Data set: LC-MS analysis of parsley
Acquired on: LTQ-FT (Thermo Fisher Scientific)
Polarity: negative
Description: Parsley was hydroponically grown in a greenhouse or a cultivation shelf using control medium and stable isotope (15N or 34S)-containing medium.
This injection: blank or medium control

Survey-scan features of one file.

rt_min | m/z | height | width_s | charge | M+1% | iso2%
12.10 | 581.5717 | 1.1e3 | 18 | - | - | -
12.10 | 649.9898 | 8.5e2 | 17 | - | - | -
12.10 | 480.4324 | 8.0e2 | 22 | - | - | -
12.23 | 581.5870 | 1.9e3 | 29 | - | - | -
12.23 | 526.1953 | 1.8e3 | 15 | - | - | -
12.23 | 650.0086 | 1.7e3 | 32 | - | - | -
12.23 | 480.4418 | 1.4e3 | 15 | - | - | -
12.23 | 613.8959 | 1.3e3 | 25 | - | - | -
12.23 | 701.1915 | 1.3e3 | 15 | - | - | -
12.23 | 690.6312 | 1.2e3 | 29 | - | - | -
12.23 | 197.8074 | 1.2e3 | 15 | - | - | -
12.23 | 736.6723 | 1.1e3 | 25 | - | - | -
12.23 | 1381.2278 | 9.1e2 | 52 | - | - | -
12.23 | 442.0071 | 8.2e2 | 17 | - | - | -
12.23 | 409.2680 | 8.1e2 | 25 | - | - | -
12.29 | 581.5792 | 1.4e3 | 25 | - | - | -
12.29 | 613.8854 | 9.9e2 | 26 | - | - | -
12.29 | 736.6585 | 9.8e2 | 28 | - | - | -
12.29 | 195.8104 | 9.3e2 | 22 | - | - | -
12.29 | 690.6181 | 8.9e2 | 35 | - | - | -
12.35 | 197.8080 | 1.0e3 | 26 | - | - | -
12.47 | 526.2285 | 1.6e3 | 18 | - | - | -
12.53 | 526.2146 | 1.4e3 | 46 | - | - | -
12.58 | 581.6142 | 1.7e3 | 32 | - | - | -
12.58 | 650.0268 | 1.3e3 | 13 | - | - | -
12.58 | 297.0826 | 1.1e3 | 18 | - | - | -
12.58 | 613.9152 | 1.0e3 | 21 | - | - | -
12.62 | 1381.2927 | 9.0e2 | 21 | - | - | -
12.67 | 526.2393 | 1.6e3 | 21 | - | - | -
12.67 | 736.7303 | 1.1e3 | 22 | - | - | -
12.76 | 581.6319 | 1.8e3 | 19 | - | - | -
12.76 | 650.0529 | 1.6e3 | 18 | - | - | -
12.76 | 480.4765 | 1.2e3 | 15 | - | - | -
12.76 | 613.9389 | 1.2e3 | 15 | - | - | -
12.76 | 552.5465 | 9.8e2 | 23 | - | - | -
12.88 | 526.2195 | 2.0e3 | 31 | - | - | -
12.88 | 379.0826 | 1.4e3 | 15 | - | - | -
12.88 | 552.5312 | 1.1e3 | 47 | - | - | -
12.88 | 442.0247 | 9.9e2 | 29 | - | - | -
12.94 | 439.0857 | 2.0e3 | 15 | - | - | -
12.94 | 581.6032 | 2.0e3 | 29 | - | - | -
12.94 | 440.0257 | 2.0e3 | 15 | - | - | -
12.94 | 613.9172 | 1.4e3 | 34 | - | - | -
12.94 | 441.0336 | 1.2e3 | 15 | - | - | -
12.94 | 459.1350 | 1.2e3 | 15 | - | - | -
12.94 | 736.6995 | 1.1e3 | 85 | - | - | -
12.94 | 439.0763 | 9.5e2 | 15 | - | - | -
13.07 | 480.4476 | 8.3e2 | 35 | - | - | -
13.13 | 581.5844 | 1.2e3 | 20 | - | - | -
13.13 | 650.0048 | 9.4e2 | 14 | - | - | -
13.13 | 480.4421 | 8.7e2 | 40 | - | - | -
13.18 | 503.1617 | 1.1e3 | 16 | - | - | -
13.18 | 613.9011 | 9.7e2 | 39 | - | - | -
13.30 | 736.6851 | 1.1e3 | 48 | - | - | -
13.33 | 581.6195 | 1.4e3 | 8 | - | - | -
13.39 | 581.5929 | 1.8e3 | 28 | - | - | -
13.39 | 650.0149 | 1.6e3 | 28 | - | - | -
13.39 | 1381.2527 | 9.2e2 | 48 | - | - | -
13.56 | 526.2094 | 1.8e3 | 44 | - | - | -
13.56 | 581.5992 | 1.7e3 | 36 | - | - | -
13.56 | 480.4530 | 1.2e3 | 38 | - | - | -
13.56 | 690.6442 | 1.1e3 | 75 | - | - | -
13.56 | 552.5200 | 1.0e3 | 62 | - | - | -
13.56 | 442.0188 | 8.3e2 | 11 | - | - | -
13.60 | 650.0222 | 1.6e3 | 69 | - | - | -
13.60 | 613.9091 | 1.3e3 | 54 | - | - | -
13.65 | 549.1669 | 1.1e3 | 11 | - | - | -
13.65 | 711.2198 | 8.8e2 | 14 | - | - | -
13.65 | 690.6531 | 8.5e2 | 31 | - | - | -
13.70 | 1105.0170 | 8.0e2 | 25 | - | - | -
13.74 | 994.8128 | 9.9e2 | 10 | - | - | -
13.93 | 526.2346 | 1.4e3 | 23 | - | - | -
13.93 | 613.9374 | 1.0e3 | 19 | - | - | -
13.93 | 552.5446 | 8.1e2 | 47 | - | - | -
14.02 | 581.6128 | 1.5e3 | 40 | - | - | -
14.02 | 650.0391 | 1.4e3 | 11 | - | - | -
14.02 | 613.9271 | 1.1e3 | 31 | - | - | -
14.02 | 480.4646 | 1.1e3 | 41 | - | - | -
14.02 | 736.7088 | 1.0e3 | 52 | - | - | -
14.02 | 442.0359 | 9.2e2 | 54 | - | - | -
14.02 | 552.5338 | 8.7e2 | 56 | - | - | -
14.16 | 581.6347 | 1.9e3 | 14 | - | - | -
14.16 | 526.2417 | 1.6e3 | 14 | - | - | -
14.16 | 650.0526 | 1.6e3 | 31 | - | - | -
14.16 | 480.4821 | 1.3e3 | 14 | - | - | -
14.16 | 736.7234 | 1.1e3 | 39 | - | - | -
14.16 | 552.5533 | 9.7e2 | 17 | - | - | -
14.16 | 442.0432 | 8.7e2 | 14 | - | - | -
14.21 | 650.0624 | 1.3e3 | 20 | - | - | -
14.21 | 613.9473 | 1.2e3 | 20 | - | - | -
14.21 | 690.6881 | 9.5e2 | 25 | - | - | -
14.21 | 736.7358 | 9.1e2 | 22 | - | - | -
14.29 | 526.2217 | 1.3e3 | 20 | - | - | -
14.35 | 581.6190 | 2.0e3 | 17 | - | - | -
14.35 | 526.2274 | 1.8e3 | 17 | - | - | -
14.35 | 650.0431 | 1.8e3 | 15 | - | - | -
14.35 | 480.4732 | 1.3e3 | 37 | - | - | -
14.35 | 613.9300 | 1.3e3 | 15 | - | - | -
14.35 | 736.7130 | 1.2e3 | 12 | - | - | -
14.35 | 690.6693 | 1.1e3 | 15 | - | - | -
14.35 | 409.2903 | 8.6e2 | 20 | - | - | -
14.39 | 480.4669 | 1.1e3 | 26 | - | - | -
14.49 | 526.2139 | 1.9e3 | 28 | - | - | -
14.49 | 581.6026 | 1.9e3 | 14 | - | - | -
14.49 | 613.9140 | 1.3e3 | 38 | - | - | -
14.49 | 552.5246 | 1.0e3 | 46 | - | - | -
14.54 | 650.0197 | 1.6e3 | 25 | - | - | -
14.54 | 442.0206 | 8.6e2 | 33 | - | - | -
14.59 | 581.5898 | 1.7e3 | 12 | - | - | -
14.64 | 526.2044 | 1.6e3 | 11 | - | - | -
14.64 | 480.4484 | 1.4e3 | 27 | - | - | -
14.64 | 690.6419 | 1.2e3 | 41 | - | - | -
14.64 | 736.6811 | 1.2e3 | 35 | - | - | -
14.64 | 613.9027 | 1.1e3 | 11 | - | - | -
14.64 | 442.0124 | 9.4e2 | 24 | - | - | -
14.64 | 552.5142 | 9.0e2 | 14 | - | - | -
14.72 | 650.0296 | 1.6e3 | 23 | - | - | -
14.72 | 613.9169 | 1.4e3 | 11 | - | - | -
14.72 | 480.4569 | 1.4e3 | 28 | - | - | -
14.81 | 613.8941 | 8.3e2 | 18 | - | - | -
14.86 | 650.0099 | 1.7e3 | 32 | - | - | -
14.86 | 850.0084 | 9.3e2 | 15 | - | - | -
14.86 | 1105.0013 | 8.7e2 | 24 | - | - | -
14.90 | 581.5746 | 1.1e3 | 21 | - | - | -
14.90 | 526.1975 | 1.1e3 | 27 | - | - | -
14.90 | 649.9943 | 9.3e2 | 21 | - | - | -
14.90 | 480.4350 | 9.0e2 | 18 | - | - | -
14.94 | 480.4582 | 9.0e2 | 18 | 1 | 28 | -
14.98 | 690.6573 | 9.8e2 | 8 | - | - | -
15.11 | 581.6210 | 1.7e3 | 24 | - | - | -
15.11 | 526.2286 | 1.7e3 | 29 | - | - | -
15.11 | 613.9325 | 1.2e3 | 26 | - | - | -
15.11 | 736.7188 | 1.1e3 | 24 | - | - | -
15.11 | 552.5371 | 9.5e2 | 26 | - | - | -
15.15 | 650.0429 | 1.6e3 | 60 | - | - | -
15.15 | 480.4700 | 1.2e3 | 24 | - | - | -
15.15 | 442.0323 | 8.0e2 | 21 | - | - | -
15.24 | 526.2212 | 1.6e3 | 26 | - | - | -
15.24 | 650.0361 | 1.4e3 | 16 | - | - | -
15.24 | 690.6626 | 1.0e3 | 18 | - | - | -
15.38 | 650.0267 | 1.6e3 | 45 | - | - | -
15.38 | 581.6018 | 1.4e3 | 11 | - | - | -
15.38 | 526.2124 | 1.4e3 | 19 | - | - | -
15.38 | 613.9073 | 9.5e2 | 16 | - | - | -
15.38 | 480.4519 | 8.6e2 | 16 | - | - | -
15.42 | 480.4568 | 1.0e3 | 19 | - | - | -
15.51 | 613.9171 | 1.3e3 | 29 | - | - | -
15.51 | 690.6540 | 1.0e3 | 24 | - | - | -
15.51 | 552.5270 | 1.0e3 | 26 | - | - | -
15.60 | 526.2470 | 8.1e2 | 8 | - | - | -
15.63 | 613.9413 | 9.0e2 | 13 | - | - | -
15.68 | 581.6068 | 1.7e3 | 18 | - | - | -
15.68 | 526.2175 | 1.7e3 | 26 | - | - | -
15.68 | 480.4609 | 1.2e3 | 26 | - | - | -
15.77 | 736.7101 | 1.1e3 | 34 | - | - | -
15.77 | 690.6656 | 9.1e2 | 18 | - | - | -
15.81 | 442.0377 | 9.0e2 | 57 | - | - | -
15.90 | 581.6411 | 1.8e3 | 8 | - | - | -
15.90 | 650.0691 | 1.7e3 | 16 | - | - | -
15.90 | 526.2476 | 1.7e3 | 8 | - | - | -
15.99 | 650.0463 | 1.6e3 | 13 | - | - | -
15.99 | 480.4756 | 1.4e3 | 37 | - | - | -
16.03 | 581.6218 | 1.8e3 | 13 | - | - | -
16.03 | 552.5378 | 9.4e2 | 46 | - | - | -
16.08 | 1381.3262 | 1.0e3 | 23 | - | - | -
16.08 | 442.0427 | 9.3e2 | 41 | - | - | -
16.12 | 690.6828 | 1.1e3 | 41 | - | - | -
16.12 | 1105.0746 | 8.1e2 | 23 | - | - | -
16.12 | 850.0669 | 8.0e2 | 39 | - | - | -
16.16 | 581.5992 | 1.3e3 | 18 | - | - | -
16.16 | 526.2093 | 1.1e3 | 16 | - | - | -
16.16 | 650.0195 | 1.1e3 | 16 | - | - | -
16.16 | 613.9068 | 9.1e2 | 21 | - | - | -
16.25 | 650.0571 | 1.6e3 | 39 | - | - | -
16.25 | 736.7290 | 1.2e3 | 44 | - | - | -
16.25 | 650.0398 | 8.0e2 | 28 | - | - | -
16.34 | 480.4813 | 1.1e3 | 28 | - | - | -
16.37 | 581.6357 | 1.5e3 | 10 | - | - | -
16.37 | 650.0677 | 1.3e3 | 31 | - | - | -
16.37 | 526.2435 | 1.3e3 | 10 | - | - | -
16.37 | 581.6460 | 1.0e3 | 31 | - | - | -
16.37 | 526.2569 | 9.8e2 | 15 | - | - | -
16.42 | 480.4748 | 1.1e3 | 28 | - | - | -
16.46 | 650.0469 | 1.5e3 | 23 | - | - | -
16.50 | 581.6288 | 1.8e3 | 41 | - | - | -
16.50 | 526.2349 | 1.8e3 | 54 | - | - | -
16.50 | 526.2500 | 8.5e2 | 39 | - | - | -
16.54 | 552.5461 | 9.8e2 | 78 | - | - | -
16.59 | 581.5972 | 1.3e3 | 55 | - | - | -
16.63 | 480.4629 | 1.1e3 | 10 | - | - | -
16.72 | 480.4578 | 1.2e3 | 39 | - | - | -
16.76 | 1381.2688 | 9.4e2 | 34 | - | - | -
16.81 | 526.2123 | 1.6e3 | 26 | - | - | -
16.81 | 613.9110 | 1.2e3 | 13 | - | - | -
16.81 | 552.5225 | 9.7e2 | 52 | - | - | -
16.89 | 526.1944 | 1.7e3 | 28 | - | - | -
16.89 | 1104.9798 | 8.0e2 | 26 | - | - | -
17.02 | 581.5888 | 1.6e3 | 18 | - | - | -
17.02 | 526.2021 | 1.4e3 | 26 | - | - | -
17.02 | 650.0093 | 1.4e3 | 18 | - | - | -
17.02 | 480.4471 | 1.1e3 | 29 | - | - | -
17.02 | 613.8988 | 1.1e3 | 18 | - | - | -
17.02 | 1381.2352 | 8.8e2 | 18 | - | - | -
17.02 | 552.5110 | 8.3e2 | 15 | - | - | -
17.06 | 736.6764 | 9.8e2 | 21 | - | - | -
17.06 | 690.6335 | 8.6e2 | 18 | - | - | -
17.10 | 526.2153 | 1.5e3 | 31 | - | - | -
17.20 | 581.5803 | 1.9e3 | 19 | - | - | -
17.20 | 649.9998 | 1.6e3 | 13 | - | - | -
17.20 | 613.8901 | 1.3e3 | 21 | - | - | -
17.20 | 480.4388 | 1.2e3 | 21 | - | - | -
17.20 | 690.6242 | 1.1e3 | 21 | - | - | -
17.20 | 736.6648 | 1.1e3 | 13 | - | - | -
17.20 | 552.5040 | 9.6e2 | 37 | - | - | -
17.20 | 442.0057 | 8.5e2 | 21 | - | - | -
17.28 | 581.6017 | 1.7e3 | 45 | - | - | -
17.28 | 650.0221 | 1.5e3 | 31 | - | - | -
17.28 | 736.6892 | 1.1e3 | 21 | - | - | -
17.28 | 690.6483 | 1.0e3 | 56 | - | - | -
17.28 | 480.4548 | 1.0e3 | 18 | - | - | -
17.28 | 442.0209 | 8.2e2 | 57 | - | - | -
17.59 | 581.6111 | 1.7e3 | 26 | - | - | -
17.59 | 526.2208 | 1.5e3 | 26 | - | - | -
17.59 | 650.0346 | 1.5e3 | 26 | - | - | -
17.59 | 480.4631 | 1.2e3 | 31 | - | - | -
17.59 | 613.9226 | 1.1e3 | 32 | - | - | -
17.59 | 736.7037 | 1.0e3 | 27 | - | - | -
17.59 | 690.6611 | 9.5e2 | 26 | - | - | -
17.68 | 480.4714 | 1.2e3 | 34 | - | - | -
17.72 | 442.0386 | 8.8e2 | 34 | - | - | -
17.78 | 613.9354 | 1.3e3 | 27 | - | - | -
17.78 | 690.6760 | 1.2e3 | 27 | - | - | -
17.78 | 552.5465 | 1.0e3 | 20 | - | - | -
17.81 | 736.7197 | 1.2e3 | 31 | - | - | -
17.81 | 1381.3129 | 9.2e2 | 18 | - | - | -
17.94 | 581.6347 | 1.4e3 | 16 | - | - | -
17.94 | 480.4771 | 1.3e3 | 29 | - | - | -
17.94 | 650.0623 | 1.3e3 | 13 | - | - | -
17.94 | 736.7355 | 1.0e3 | 21 | - | - | -
17.99 | 613.9440 | 1.2e3 | 13 | - | - | -
18.03 | 552.5289 | 8.7e2 | 18 | - | - | -
18.07 | 526.2284 | 1.9e3 | 42 | - | - | -
18.07 | 650.0386 | 1.7e3 | 21 | - | - | -
18.07 | 613.9256 | 1.3e3 | 29 | - | - | -
18.07 | 1381.2964 | 9.2e2 | 13 | - | - | -
18.12 | 581.6094 | 1.5e3 | 39 | - | - | -
18.12 | 581.5988 | 1.4e3 | 16 | - | - | -
18.12 | 526.2189 | 1.4e3 | 39 | - | - | -
18.12 | 526.2047 | 1.0e3 | 10 | - | - | -
18.12 | 581.5906 | 8.8e2 | 21 | - | - | -
18.16 | 581.6173 | 2.0e3 | 21 | - | - | -
18.16 | 480.4688 | 1.3e3 | 18 | - | - | -
18.16 | 690.6635 | 1.1e3 | 29 | - | - | -
18.16 | 552.5359 | 1.0e3 | 31 | - | - | -
18.16 | 442.0316 | 8.4e2 | 65 | - | - | -
18.20 | 1105.0520 | 8.5e2 | 31 | - | - | -
18.24 | 480.4619 | 8.6e2 | 26 | - | - | -
18.33 | 581.6437 | 1.6e3 | 18 | - | - | -
18.33 | 526.2496 | 1.4e3 | 21 | - | - | -
18.33 | 650.0710 | 1.3e3 | 13 | - | - | -
18.33 | 613.9571 | 1.1e3 | 18 | - | - | -
18.33 | 480.4890 | 1.0e3 | 24 | - | - | -
18.46 | 442.0408 | 8.4e2 | 28 | - | - | -
18.51 | 581.6265 | 1.8e3 | 36 | - | - | -
18.51 | 526.2350 | 1.6e3 | 36 | - | - | -
18.51 | 650.0517 | 1.5e3 | 28 | - | - | -
18.51 | 480.4754 | 1.2e3 | 41 | - | - | -
18.51 | 552.5459 | 9.3e2 | 26 | - | - | -
18.63 | 581.6166 | 1.3e3 | 39 | - | - | -
18.63 | 613.9272 | 8.5e2 | 31 | - | - | -
18.68 | 1381.3152 | 9.3e2 | 23 | - | - | -
18.72 | 650.0394 | 1.0e3 | 34 | - | - | -
18.80 | 581.6051 | 1.6e3 | 10 | - | - | -
18.80 | 650.0282 | 1.4e3 | 8 | - | - | -
18.80 | 480.4594 | 1.1e3 | 15 | - | - | -
18.80 | 613.9153 | 1.1e3 | 10 | - | - | -
18.80 | 690.6633 | 8.7e2 | 31 | - | - | -
18.94 | 650.0578 | 8.6e2 | 10 | - | - | -
18.98 | 526.2437 | 1.5e3 | 26 | - | - | -
18.98 | 613.9488 | 1.2e3 | 21 | - | - | -
18.98 | 552.5552 | 9.1e2 | 21 | - | - | -
18.98 | 1105.0929 | 8.2e2 | 13 | - | - | -
19.03 | 581.6407 | 1.8e3 | 18 | - | - | -
19.03 | 650.0674 | 1.5e3 | 16 | - | - | -
19.03 | 480.4871 | 1.2e3 | 8 | - | - | -
19.03 | 736.7402 | 1.1e3 | 20 | - | - | -
19.03 | 552.5608 | 1.0e3 | 13 | - | - | -
19.03 | 1381.3534 | 8.9e2 | 13 | - | - | -
19.03 | 442.0497 | 8.6e2 | 16 | - | - | -
19.11 | 650.0374 | 1.5e3 | 13 | - | - | -
19.11 | 526.2226 | 1.5e3 | 15 | - | - | -
19.11 | 613.9236 | 1.1e3 | 15 | - | - | -
19.11 | 690.6633 | 9.9e2 | 18 | - | - | -
19.19 | 581.6132 | 1.6e3 | 15 | - | - | -
19.19 | 526.2372 | 1.5e3 | 12 | - | - | -
19.19 | 480.4780 | 1.2e3 | 20 | - | - | -
19.28 | 581.6492 | 2.0e3 | 10 | - | - | -
19.28 | 526.2572 | 1.6e3 | 10 | - | - | -
19.28 | 650.0780 | 1.6e3 | 10 | - | - | -
19.28 | 613.9636 | 1.2e3 | 7 | - | - | -
19.28 | 442.0574 | 8.4e2 | 13 | - | - | -
19.32 | 480.4955 | 1.4e3 | 10 | - | - | -
19.36 | 581.6293 | 1.6e3 | 10 | - | - | -
19.36 | 650.0538 | 1.4e3 | 10 | - | - | -
19.36 | 613.9408 | 1.1e3 | 15 | - | - | -
19.41 | 581.6382 | 1.4e3 | 13 | - | - | -
19.41 | 736.7349 | 8.5e2 | 12 | - | - | -
19.44 | 480.4652 | 1.4e3 | 24 | - | - | -
19.49 | 581.6196 | 1.9e3 | 18 | - | - | -
19.49 | 526.2284 | 1.7e3 | 21 | - | - | -
19.49 | 650.0434 | 1.7e3 | 31 | - | - | -
19.49 | 736.7110 | 1.3e3 | 16 | - | - | -
19.49 | 613.9312 | 1.2e3 | 19 | - | - | -
19.49 | 1105.0538 | 8.9e2 | 16 | - | - | -
19.53 | 480.4707 | 1.3e3 | 18 | - | - | -
19.58 | 552.5392 | 1.0e3 | 34 | - | - | -
19.67 | 526.2181 | 1.3e3 | 26 | - | - | -
19.67 | 650.0214 | 1.1e3 | 21 | - | - | -
19.72 | 581.5874 | 1.3e3 | 16 | - | - | -
19.72 | 480.4461 | 9.8e2 | 19 | - | - | -
19.72 | 613.9011 | 8.6e2 | 16 | - | - | -
19.72 | 581.5983 | 8.4e2 | 24 | - | - | -
19.76 | 480.4398 | 8.7e2 | 8 | - | - | -
19.80 | 480.4596 | 9.3e2 | 24 | - | - | -
19.93 | 581.6294 | 1.6e3 | 11 | - | - | -
19.93 | 526.2376 | 1.5e3 | 15 | - | - | -
19.93 | 613.9422 | 1.1e3 | 11 | - | - | -
19.93 | 480.4781 | 1.1e3 | 13 | - | - | -
19.93 | 1105.0840 | 8.5e2 | 11 | - | - | -
19.93 | 442.0430 | 8.0e2 | 10 | - | - | -
19.97 | 581.6376 | 1.8e3 | 18 | - | - | -
19.97 | 526.2442 | 1.6e3 | 10 | - | - | -
19.97 | 442.0464 | 8.3e2 | 8 | - | - | -
20.10 | 650.0486 | 1.5e3 | 13 | - | - | -
20.15 | 581.6084 | 1.9e3 | 18 | - | - | -
20.15 | 526.2182 | 1.7e3 | 15 | - | - | -
20.15 | 650.0313 | 1.6e3 | 15 | - | - | -
20.15 | 480.4600 | 1.4e3 | 10 | - | - | -
20.15 | 690.6570 | 1.1e3 | 12 | - | - | -
20.15 | 1105.0347 | 8.3e2 | 12 | - | - | -
20.15 | 442.0241 | 8.1e2 | 23 | - | - | -
20.19 | 613.9195 | 1.2e3 | 18 | - | - | -
20.27 | 526.2399 | 1.3e3 | 21 | - | - | -
20.27 | 480.4804 | 1.0e3 | 21 | - | - | -
20.27 | 581.6393 | 9.8e2 | 21 | - | - | -
20.31 | 480.4709 | 1.3e3 | 26 | - | - | -
20.31 | 552.5394 | 1.0e3 | 34 | - | - | -
20.31 | 442.0343 | 8.4e2 | 32 | - | - | -
20.36 | 581.6204 | 1.9e3 | 37 | - | - | -
20.36 | 526.2297 | 1.7e3 | 24 | - | - | -
20.36 | 650.0420 | 1.6e3 | 48 | - | - | -
20.36 | 613.9316 | 1.3e3 | 32 | - | - | -
20.36 | 736.7156 | 1.2e3 | 26 | - | - | -
20.36 | 690.6647 | 1.1e3 | 71 | - | - | -
20.36 | 850.0473 | 8.2e2 | 24 | - | - | -
20.40 | 581.6304 | 1.3e3 | 19 | - | - | -
20.58 | 581.6105 | 1.8e3 | 38 | - | - | -
20.58 | 526.2224 | 1.6e3 | 38 | - | - | -
20.58 | 613.9198 | 1.2e3 | 66 | - | - | -
20.58 | 736.7037 | 1.2e3 | 50 | - | - | -
20.58 | 1105.0421 | 8.3e2 | 44 | - | - | -
20.63 | 581.6035 | 1.6e3 | 40 | - | - | -
20.63 | 613.9122 | 1.0e3 | 24 | - | - | -
20.63 | 1381.2872 | 8.8e2 | 37 | - | - | -
20.63 | 552.5253 | 8.4e2 | 27 | - | - | -
20.68 | 650.0281 | 1.4e3 | 35 | - | - | -
20.68 | 480.4582 | 1.0e3 | 42 | - | - | -
20.68 | 690.6517 | 9.5e2 | 21 | - | - | -
20.73 | 736.6901 | 9.7e2 | 37 | - | - | -
20.81 | 526.2060 | 1.4e3 | 37 | - | - | -
20.81 | 480.4504 | 9.6e2 | 40 | - | - | -
20.90 | 581.6321 | 8.2e2 | 21 | - | - | -
21.08 | 581.5943 | 1.6e3 | 32 | - | - | -
21.08 | 552.5151 | 8.6e2 | 34 | - | - | -
21.16 | 480.4722 | 1.3e3 | 12 | - | - | -
21.20 | 552.5319 | 9.7e2 | 33 | - | - | -
21.24 | 736.6704 | 1.2e3 | 10 | - | - | -
21.28 | 581.5896 | 1.9e3 | 36 | - | - | -
21.42 | 581.6044 | 1.4e3 | 20 | - | - | -
21.42 | 480.4547 | 1.0e3 | 37 | - | - | -
21.42 | 690.6416 | 8.5e2 | 34 | - | - | -
21.49 | 581.5796 | 1.5e3 | 15 | - | - | -
21.49 | 526.1928 | 1.3e3 | 18 | - | - | -
21.49 | 649.9980 | 1.3e3 | 18 | - | - | -
21.49 | 613.8877 | 1.0e3 | 10 | - | - | -
21.49 | 480.4363 | 9.5e2 | 18 | - | - | -
21.49 | 690.6207 | 8.9e2 | 12 | - | - | -
21.49 | 736.6599 | 8.6e2 | 10 | - | - | -
21.49 | 552.4988 | 8.0e2 | 18 | - | - | -
21.62 | 526.2062 | 1.4e3 | 39 | - | - | -
21.62 | 480.4438 | 1.4e3 | 24 | - | - | -
21.62 | 650.0175 | 1.3e3 | 19 | - | - | -
21.62 | 613.9065 | 1.0e3 | 24 | - | - | -
21.62 | 1381.2563 | 9.0e2 | 34 | - | - | -
21.67 | 526.2015 | 1.7e3 | 36 | - | - | -
21.67 | 409.2671 | 8.3e2 | 14 | - | - | -
21.67 | 850.0049 | 8.2e2 | 19 | - | - | -
21.81 | 650.0392 | 9.2e2 | 22 | - | - | -
21.81 | 480.4688 | 8.2e2 | 16 | - | - | -
21.89 | 581.5779 | 1.5e3 | 28 | - | - | -
